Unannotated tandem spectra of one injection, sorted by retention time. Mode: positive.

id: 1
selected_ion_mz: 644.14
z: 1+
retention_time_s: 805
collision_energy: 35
moz: [301.79, 302.43, 309.37, 335.28, 336.38, 337.37, 361.95, 381.05, 402.23, 472.99, 481.40, 482.15, 524.27, 533.17, 533.95, 543.22, 566.06, 584.00, 626.12]
rel_int: [3, 2, 3, 5, 4, 5, 3, 23, 3, 4, 4, 7, 3, 6, 3, 24, 11, 100, 2]

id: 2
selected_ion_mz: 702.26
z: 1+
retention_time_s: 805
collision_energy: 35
moz: [359.19, 465.29, 487.74, 521.74, 539.77, 551.03, 604.32, 611.64, 655.69, 665.58]
rel_int: [25, 89, 100, 47, 28, 30, 74, 38, 28, 58]

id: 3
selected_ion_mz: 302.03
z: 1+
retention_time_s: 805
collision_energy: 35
moz: [125.91, 128.05, 129.99, 131.93, 169.04, 170.91, 173.17, 174.06, 175.01, 176.92, 187.13, 189.16, 192.02, 203.02, 207.73, 210.98, 212.00, 220.64, 226.47, 230.94, 238.16, 239.06, 241.94, 254.95, 255.90, 259.42, 260.44, 261.13, 269.81, 272.62, 283.03, 284.02, 285.19, 287.47, 292.61, 293.23]
rel_int: [5, 3, 5, 6, 5, 10, 8, 4, 4, 4, 4, 17, 7, 6, 4, 5, 6, 4, 6, 8, 21, 4, 27, 4, 12, 14, 29, 6, 21, 8, 10, 100, 6, 4, 30, 22]

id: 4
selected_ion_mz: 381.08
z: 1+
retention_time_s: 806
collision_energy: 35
moz: [116.97, 137.95, 200.94, 205.07, 218.95, 246.09, 299.01, 302.92, 320.76, 363.09, 364.35]
rel_int: [2, 5, 100, 5, 76, 3, 3, 3, 6, 11, 2]

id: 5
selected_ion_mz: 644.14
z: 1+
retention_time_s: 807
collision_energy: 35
moz: [299.23, 330.89, 335.33, 336.59, 337.48, 362.09, 381.07, 482.00, 524.01, 533.02, 543.21, 565.91, 584.19, 624.54, 626.14]
rel_int: [2, 3, 6, 9, 2, 4, 9, 31, 5, 4, 28, 8, 100, 2, 5]

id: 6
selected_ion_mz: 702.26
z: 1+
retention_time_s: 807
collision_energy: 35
moz: [276.22, 305.99, 360.16, 368.13, 395.64, 475.94, 509.92, 522.17, 555.58, 683.60]
rel_int: [58, 47, 100, 37, 40, 73, 100, 46, 37, 93]

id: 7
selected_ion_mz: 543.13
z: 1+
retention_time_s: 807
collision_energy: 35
moz: [363.05, 370.93, 381.13]
rel_int: [59, 3, 100]

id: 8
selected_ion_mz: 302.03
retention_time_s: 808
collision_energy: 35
moz: [120.92, 133.69, 139.88, 144.61, 147.11, 163.01, 167.01, 169.97, 171.04, 173.01, 174.05, 188.97, 190.08, 213.13, 214.18, 220.95, 232.66, 236.88, 237.91, 240.18, 242.90, 250.05, 253.61, 254.90, 255.89, 256.91, 259.30, 260.84, 265.99, 270.04, 274.28, 278.37, 283.02, 284.04, 284.99, 292.87]
rel_int: [5, 5, 7, 11, 6, 6, 4, 9, 17, 8, 7, 17, 10, 7, 4, 15, 4, 7, 10, 4, 9, 7, 13, 13, 7, 9, 9, 72, 4, 20, 13, 6, 22, 100, 5, 32]

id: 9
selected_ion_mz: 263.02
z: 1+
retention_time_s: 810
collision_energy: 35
moz: [83.93, 114.17, 115.85, 128.97, 129.97, 130.96, 133.97, 135.06, 146.46, 147.08, 182.06, 185.06, 199.03, 200.04, 201.25, 202.16, 203.08, 209.10, 216.02, 217.10, 226.98, 228.05, 244.03, 245.07, 246.07, 247.22]
rel_int: [7, 8, 5, 9, 24, 6, 28, 2, 2, 42, 2, 7, 7, 4, 4, 5, 4, 9, 26, 20, 39, 11, 18, 100, 5, 3]

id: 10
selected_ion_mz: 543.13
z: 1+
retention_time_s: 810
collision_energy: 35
moz: [363.03, 381.11, 396.95]
rel_int: [54, 100, 2]

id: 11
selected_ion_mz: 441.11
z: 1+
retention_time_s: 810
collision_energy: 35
moz: [178.99, 191.03, 312.04, 423.11]
rel_int: [3, 3, 100, 5]

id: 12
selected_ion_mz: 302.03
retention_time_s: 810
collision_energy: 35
moz: [137.14, 144.83, 155.83, 162.75, 169.73, 170.95, 173.05, 174.05, 181.87, 189.15, 206.11, 211.38, 212.02, 220.42, 232.19, 232.86, 233.79, 237.40, 238.14, 241.40, 243.35, 244.15, 253.72, 256.09, 258.14, 259.28, 260.74, 265.34, 265.99, 269.99, 279.06, 283.10, 284.07, 285.03, 290.11, 292.84]
rel_int: [5, 8, 4, 6, 5, 16, 3, 3, 6, 5, 8, 5, 4, 20, 3, 3, 3, 6, 9, 7, 4, 5, 3, 12, 5, 10, 54, 3, 5, 30, 6, 9, 100, 8, 4, 50]

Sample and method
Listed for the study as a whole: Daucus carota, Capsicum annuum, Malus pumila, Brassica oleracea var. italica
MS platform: LTQ-FT (Thermo Fisher Scientific)
Sample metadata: isolate: KDRI2022_SE62_KP005; tissue: shoot; organism: Brassica rapa var. pekinensis
Title: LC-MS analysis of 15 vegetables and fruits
